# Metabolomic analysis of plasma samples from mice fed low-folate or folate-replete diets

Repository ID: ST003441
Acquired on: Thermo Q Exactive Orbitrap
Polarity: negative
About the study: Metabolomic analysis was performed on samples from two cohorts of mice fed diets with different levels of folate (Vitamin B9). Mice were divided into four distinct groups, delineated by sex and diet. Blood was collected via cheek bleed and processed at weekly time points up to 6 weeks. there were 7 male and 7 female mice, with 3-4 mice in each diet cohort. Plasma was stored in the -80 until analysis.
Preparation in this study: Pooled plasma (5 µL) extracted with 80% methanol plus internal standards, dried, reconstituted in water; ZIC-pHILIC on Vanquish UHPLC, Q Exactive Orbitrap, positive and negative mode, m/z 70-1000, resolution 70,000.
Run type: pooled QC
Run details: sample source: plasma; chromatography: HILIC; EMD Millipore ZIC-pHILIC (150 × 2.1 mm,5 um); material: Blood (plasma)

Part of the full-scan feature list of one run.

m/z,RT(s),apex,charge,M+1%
212.130,132,6.0e4,-,-
228.125,132,5.7e4,-,-
412.118,132,5.5e4,-,-
182.046,132,5.2e4,-,-
269.104,132,4.7e4,-,-
99.009,132,4.2e4,-,-
210.114,132,4.0e4,-,-
163.077,132,3.8e4,-,-
297.171,132,3.8e4,-,-
152.072,132,3.2e4,-,-
223.109,132,3.2e4,-,-
163.041,132,2.8e4,-,-
273.171,132,2.6e4,-,-
225.114,132,2.3e4,-,-
136.041,132,2.3e4,-,-
138.056,132,2.2e4,-,-
126.905,132,2.0e4,-,-
390.054,133,9.0e4,-,-
429.178,133,7.3e4,-,-
106.041,133,4.8e4,-,-
242.050,133,4.6e4,-,-
132.057,133,3.4e4,-,-
241.073,133,2.2e4,-,-
199.062,135,2.4e4,-,-
202.109,136,2.7e4,-,-
196.904,136,2.4e4,-,-
151.052,136,2.1e4,-,-
191.020,137,5.4e4,-,-
243.161,137,4.0e4,-,-
174.963,137,1.8e4,-,-
130.051,137,1.8e4,-,-
350.861,138,3.9e4,-,-
164.072,138,2.0e4,-,-
172.001,138,1.9e4,-,-
105.056,138,1.7e4,-,-
412.075,138,1.6e4,-,-
195.906,139,8.2e4,-,-
296.115,139,2.1e4,-,-
295.131,141,5.4e4,-,-
273.884,142,3.8e4,-,-
